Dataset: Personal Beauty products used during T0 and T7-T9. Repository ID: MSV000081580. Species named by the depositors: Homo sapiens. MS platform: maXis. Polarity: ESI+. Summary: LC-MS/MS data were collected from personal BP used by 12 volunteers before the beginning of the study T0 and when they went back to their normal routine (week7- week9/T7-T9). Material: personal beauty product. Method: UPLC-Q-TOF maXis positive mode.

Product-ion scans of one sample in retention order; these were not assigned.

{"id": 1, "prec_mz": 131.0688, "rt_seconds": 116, "ms2": [[88.024, 1000], [113.962, 851], [117.920, 1000]]}

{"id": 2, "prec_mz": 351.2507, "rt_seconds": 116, "ms2": [[101.076, 129], [123.118, 362], [130.158, 301], [163.007, 209], [175.125, 209], [191.885, 307], [217.075, 258], [293.188, 362], [347.182, 135], [351.250, 1000]]}

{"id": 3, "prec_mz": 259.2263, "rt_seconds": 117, "ms2": [[109.102, 295], [146.028, 439], [162.140, 432], [171.116, 453], [176.121, 496], [183.171, 367], [189.126, 453], [201.185, 1000], [202.046, 230], [202.189, 432], [219.191, 101], [219.227, 79], [237.071, 216], [241.210, 345], [257.249, 381]]}

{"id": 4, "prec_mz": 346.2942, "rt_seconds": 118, "ms2": [[86.102, 118], [113.095, 130], [120.964, 88], [138.084, 86], [162.804, 103], [177.054, 84], [199.169, 1000], [199.207, 95], [200.174, 114], [217.177, 107], [238.940, 76], [276.128, 88], [292.885, 93], [299.265, 116], [302.140, 122], [303.084, 95], [305.248, 82], [308.905, 74], [329.280, 82]]}

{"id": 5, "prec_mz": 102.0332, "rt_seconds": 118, "ms2": [[79.017, 385], [88.022, 403], [90.507, 102], [91.011, 446], [91.202, 156], [99.532, 1000]]}

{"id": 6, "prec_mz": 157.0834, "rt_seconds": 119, "ms2": [[134.010, 97], [157.085, 1000]]}

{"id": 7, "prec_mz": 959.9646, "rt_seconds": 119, "ms2": [[247.916, 316], [307.206, 338], [351.261, 406], [450.150, 308], [452.756, 631], [464.190, 45], [470.080, 346], [574.910, 75], [589.024, 384], [593.137, 211], [612.746, 316], [702.859, 376], [764.101, 301], [887.463, 384], [897.214, 316], [911.005, 286], [958.003, 241], [959.958, 1000]]}

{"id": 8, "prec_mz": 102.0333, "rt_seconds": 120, "ms2": [[84.958, 321], [88.022, 1000]]}

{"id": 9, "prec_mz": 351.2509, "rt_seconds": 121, "ms2": [[125.030, 232], [180.875, 219], [209.000, 71], [293.174, 387], [308.106, 297], [351.249, 1000]]}

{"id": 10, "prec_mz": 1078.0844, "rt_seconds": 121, "ms2": [[81.102, 234], [157.084, 1000], [158.094, 238], [281.208, 114], [419.031, 134], [455.722, 137], [487.067, 130], [574.196, 140], [576.871, 179], [717.093, 101], [724.003, 101], [730.883, 124], [755.623, 137], [757.319, 65], [762.991, 202], [840.590, 182], [861.625, 134], [898.001, 114], [922.019, 134], [927.036, 59], [943.970, 52], [946.684, 85]]}

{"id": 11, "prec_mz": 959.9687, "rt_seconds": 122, "ms2": [[199.168, 369], [451.501, 423], [497.091, 414], [594.838, 315], [609.669, 504], [645.231, 351], [692.991, 469], [724.988, 153], [744.896, 198], [760.967, 414], [798.400, 414], [813.667, 252], [843.024, 387], [844.000, 288], [918.322, 270], [957.968, 297], [959.965, 1000]]}

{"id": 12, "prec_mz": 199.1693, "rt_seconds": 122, "ms2": [[114.100, 482], [141.961, 393], [176.964, 241], [181.084, 312], [199.169, 1000]]}
